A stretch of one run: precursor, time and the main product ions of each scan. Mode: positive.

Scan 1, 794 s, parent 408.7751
345.2122 1000
163.0101 420
343.2205 398
339.2188 394
386.4274 385
363.2221 372
337.2001 355
379.7615 333
380.9365 307
369.2440 281
370.7465 281
397.2574 281
359.2752 277
376.3605 273
386.2957 273
236.1023 268
376.7775 268
385.7696 268

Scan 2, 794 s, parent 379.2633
264.2615 1000
252.1453 460
240.0264 417
265.2679 398
214.9100 355
253.1491 341
232.9271 332
250.9341 327
261.1504 327
258.0449 313
243.1301 303
370.2507 299
370.7552 284
244.1521 275
337.2060 275
198.9630 270
269.1456 270
347.9323 270

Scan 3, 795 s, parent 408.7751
357.2263 1000
339.2181 779
337.2018 643
345.2053 622
370.7694 571
294.3254 514
274.0013 486
392.1348 486
154.9354 479
246.9868 479
377.2703 457
322.2218 450
184.0721 443
406.2216 443
340.2194 436
364.2057 436
386.3061 436
395.2811 436

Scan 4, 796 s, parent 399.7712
339.2172 1000
337.2028 650
321.2141 475
379.2605 446
313.2033 331
319.1867 271
341.2220 268
322.2098 266
198.9605 263
338.1970 257
357.2300 251
379.7603 246
359.2227 206
293.1731 203
389.2811 201
270.1586 198
388.7598 195
258.0368 192

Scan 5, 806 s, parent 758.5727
184.0695 1000
633.8112 244
226.9513 237
331.6795 210
486.8639 199
613.7572 199
334.1661 192
149.0394 186
158.9612 186
185.0725 168
682.7290 165
156.0348 161
618.5425 161
715.6323 161
695.7449 155
756.5706 148
534.2188 137
373.8869 134

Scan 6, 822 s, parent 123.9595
107.0657 1000
122.0919 731
106.0569 602
116.9286 454
108.0732 398

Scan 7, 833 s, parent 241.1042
211.1187 1000
172.0721 545
170.9542 491
194.0135 491
152.0594 455
159.0593 436
162.8886 436
141.0681 400
225.1480 318
225.8650 318
174.9812 300
128.9459 282
184.9572 264
156.8812 191
159.0768 155

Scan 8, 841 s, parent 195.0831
140.9591 1000
113.9337 947
140.0276 947
169.0342 877
174.9649 860
176.9284 789
118.1407 772
171.0429 772
172.0444 755
153.0272 702
169.0704 632
186.9263 614
153.9540 597
101.9429 562
173.9637 456
151.1722 351
143.0764 281
146.9553 246

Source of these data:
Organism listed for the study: Bacteria
Instrument: maXis
Method: maXis LC-MS/MS
Health: cystic fibrosis
Material: bacterial culture
Medium: artificial sputum medium
Project: CF sputum bacterial isolates
MassIVE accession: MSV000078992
